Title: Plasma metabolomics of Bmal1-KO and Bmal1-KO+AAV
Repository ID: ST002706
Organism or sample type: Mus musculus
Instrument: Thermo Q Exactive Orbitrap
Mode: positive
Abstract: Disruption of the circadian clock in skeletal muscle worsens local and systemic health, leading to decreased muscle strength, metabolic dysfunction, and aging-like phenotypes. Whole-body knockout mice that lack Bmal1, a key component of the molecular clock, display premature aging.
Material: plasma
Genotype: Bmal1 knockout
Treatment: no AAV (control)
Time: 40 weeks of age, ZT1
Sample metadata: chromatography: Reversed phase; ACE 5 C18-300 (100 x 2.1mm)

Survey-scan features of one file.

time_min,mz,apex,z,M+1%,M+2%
0.06,259.893,5.2e6,1,6,-
0.06,113.017,4.8e6,-,-,-
0.06,138.995,4.7e6,-,-,-
0.06,300.919,4.6e6,-,-,-
0.06,286.891,4.0e6,-,-,-
0.06,117.028,3.7e6,-,-,-
0.06,97.969,3.7e6,-,-,-
0.06,131.974,3.6e6,-,-,-
0.06,139.987,3.3e6,-,-,-
0.06,140.995,3.2e6,-,-,-
0.06,136.966,2.9e6,-,-,-
0.06,152.994,2.7e6,-,-,-
0.06,131.929,2.6e6,-,-,-
0.06,131.533,2.5e6,-,-,-
0.06,145.954,2.4e6,-,-,-
0.06,420.764,2.4e6,2,51,-
0.06,430.378,2.3e6,1,31,-
0.06,153.993,2.2e6,-,-,-
0.06,111.519,2.1e6,-,-,-
0.06,429.371,2.1e6,-,-,-
0.06,105.520,2.1e6,-,-,-
0.06,327.917,2.1e6,-,-,-
0.06,100.014,2.0e6,-,-,-
0.06,200.995,2.0e6,-,-,-
0.06,101.509,1.9e6,-,-,-
0.06,108.518,1.8e6,-,-,-
0.06,326.919,1.7e6,-,-,-
0.06,418.249,1.7e6,-,-,-
0.06,124.087,1.7e6,-,-,-
0.06,100.932,1.7e6,-,-,-
0.06,197.000,1.6e6,-,-,-
0.06,158.972,1.5e6,-,-,-
0.06,478.329,1.5e6,-,-,-
0.06,114.964,1.5e6,-,-,-
0.06,431.754,1.5e6,2,55,-
0.06,155.974,1.5e6,-,-,-
0.06,369.350,1.5e6,1,39,-
0.06,163.990,1.4e6,-,-,-
0.06,72.937,1.4e6,-,-,-
0.06,226.011,1.4e6,-,-,-
0.06,359.165,1.3e6,-,-,-
0.06,157.973,1.3e6,-,-,-
0.06,132.531,1.3e6,-,-,-
0.06,477.715,1.3e6,1,36,-
0.06,117.959,1.1e6,-,-,-
0.06,142.991,1.1e6,-,-,-
0.06,78.999,1.1e6,-,-,-
0.06,147.976,1.0e6,-,-,-
0.06,213.982,1.0e6,-,-,-
0.06,138.980,9.6e5,-,-,-
0.06,228.195,9.4e5,-,-,-
0.06,77.501,9.2e5,-,-,-
0.06,223.988,9.1e5,1,8,-
0.06,782.568,2.4e6,1,53,18
0.06,118.086,1.9e6,-,-,-
0.06,83.061,1.7e6,-,-,-
0.06,338.340,1.2e6,1,24,-
0.06,100.011,1.1e6,-,-,-
0.06,145.972,9.1e5,-,-,-
0.07,102.034,2.0e6,-,-,-
0.07,94.045,1.0e6,-,-,-
0.07,90.526,2.1e6,-,-,-
0.08,158.961,8.0e6,1,2,-
0.08,171.992,6.9e6,1,4,-
0.08,130.966,6.8e6,1,1,-
0.08,199.987,2.2e6,1,4,-
0.08,148.977,2.5e6,1,1,-
0.64,83.536,1.5e6,-,-,-
0.64,99.531,5.2e6,-,-,-
0.64,83.038,1.0e6,-,-,-
0.65,110.009,4.3e7,1,11,14
0.65,125.986,1.9e7,1,3,-
0.65,151.035,1.2e7,1,12,14
0.65,241.999,9.5e5,-,-,-
0.65,82.537,9.3e6,1,1,-
0.65,91.028,1.4e6,-,-,-
0.65,82.014,1.0e6,1,14,18
0.65,128.019,6.4e7,1,12,14
0.65,90.526,2.1e7,1,0,-
0.65,79.018,1.7e7,1,0,-
0.65,84.960,7.6e6,1,1,1
0.65,143.996,5.7e6,1,3,1
0.65,88.023,5.5e6,-,-,-
0.65,70.013,4.9e6,-,-,-
0.65,146.029,3.3e6,1,12,15
0.65,156.014,2.8e6,-,-,-
0.65,81.521,2.4e6,-,-,-
0.65,114.988,1.5e6,1,14,18
0.65,100.025,1.2e6,1,13,19
0.66,105.003,1.4e7,1,13,16
0.66,86.993,7.6e6,1,1,16
0.66,102.970,5.1e6,-,-,-
0.66,132.998,3.6e6,1,10,14
0.66,218.983,1.9e6,-,-,-
0.66,216.950,1.7e6,1,15,12
0.66,123.014,1.4e6,1,13,17
0.66,120.981,1.1e6,-,-,-
0.66,87.994,9.9e5,1,5,-
0.66,174.024,9.5e5,1,15,-
0.66,140.068,2.2e6,1,6,-
